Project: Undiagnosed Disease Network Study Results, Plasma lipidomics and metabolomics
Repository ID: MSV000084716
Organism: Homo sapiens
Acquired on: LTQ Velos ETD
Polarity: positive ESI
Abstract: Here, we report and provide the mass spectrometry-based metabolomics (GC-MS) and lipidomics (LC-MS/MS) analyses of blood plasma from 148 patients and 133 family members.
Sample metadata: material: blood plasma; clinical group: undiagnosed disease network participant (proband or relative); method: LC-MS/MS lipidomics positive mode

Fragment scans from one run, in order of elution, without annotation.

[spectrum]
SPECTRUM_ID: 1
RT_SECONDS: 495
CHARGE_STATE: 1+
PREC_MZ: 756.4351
#MZ,Height
181.026,30
283.110,40
313.120,90
369.182,486
557.206,287
613.269,984
669.332,1000

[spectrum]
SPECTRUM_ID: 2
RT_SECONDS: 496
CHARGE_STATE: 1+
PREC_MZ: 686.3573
#MZ,Height
102.046,51
189.031,79
193.882,55
193.979,46
226.062,104
230.095,210
241.062,143
245.093,240
280.858,53
369.186,71
386.209,1000
401.208,833
642.565,50
669.332,81

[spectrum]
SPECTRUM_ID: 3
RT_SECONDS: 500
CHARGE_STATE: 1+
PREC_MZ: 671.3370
#MZ,Height
181.026,204
283.110,76
284.113,72
313.120,192
314.124,204
315.126,97
369.183,482
370.186,698
371.189,475
558.210,358
559.213,465
614.272,495
615.276,1000
671.333,522

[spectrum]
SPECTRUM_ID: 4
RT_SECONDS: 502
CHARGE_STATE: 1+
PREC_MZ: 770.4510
#MZ,Height
504.490,33
532.368,46
644.695,33
667.215,134
669.347,1000
680.466,35
709.602,58
710.411,108
711.324,109
712.376,79
726.478,34
727.303,59
733.380,32
752.109,80

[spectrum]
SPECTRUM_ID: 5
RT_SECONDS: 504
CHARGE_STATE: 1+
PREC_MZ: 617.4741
#MZ,Height
337.194,226
338.192,9
339.213,101
433.277,8
532.308,59
599.427,18
617.468,1000

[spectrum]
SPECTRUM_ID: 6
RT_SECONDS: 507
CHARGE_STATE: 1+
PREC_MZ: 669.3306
#MZ,Height
181.026,163
245.094,75
283.109,109
313.120,282
369.182,1000
383.199,31
501.144,34
557.206,524
613.269,939
669.331,437

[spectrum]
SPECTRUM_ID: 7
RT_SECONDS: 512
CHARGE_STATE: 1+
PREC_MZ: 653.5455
#MZ,Height
373.259,383
375.153,291
511.391,253
568.206,312
569.383,228
571.362,251
593.371,306
594.932,224
595.579,340
597.340,361
617.513,156
621.436,219
635.502,1000
636.497,338

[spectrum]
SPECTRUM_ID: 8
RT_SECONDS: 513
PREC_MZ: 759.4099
#MZ,Height
184.074,43
241.063,50
245.094,101
301.157,30
371.197,56
401.209,1000
701.358,506

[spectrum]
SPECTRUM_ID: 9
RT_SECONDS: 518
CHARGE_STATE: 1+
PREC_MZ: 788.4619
#MZ,Height
184.073,61
189.031,45
241.063,112
245.094,194
371.199,37
401.209,1000
701.357,99

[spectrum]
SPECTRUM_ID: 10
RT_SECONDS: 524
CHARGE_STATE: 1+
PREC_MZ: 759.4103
#MZ,Height
184.072,53
241.063,108
245.094,172
371.197,32
401.208,1000
534.914,30
701.357,154

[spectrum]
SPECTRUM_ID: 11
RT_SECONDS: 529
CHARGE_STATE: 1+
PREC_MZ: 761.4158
#MZ,Height
91.024,57
164.921,232
184.073,1000
185.076,115
293.366,58
401.210,223
402.212,331
403.214,211
454.378,56
568.364,61
641.410,150
641.477,74
678.019,60
679.420,442

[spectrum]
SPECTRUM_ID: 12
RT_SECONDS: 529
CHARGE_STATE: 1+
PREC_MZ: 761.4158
#MZ,Height
641.531,118
663.598,41
679.549,138
701.402,52
702.446,145
703.364,1000
743.520,73
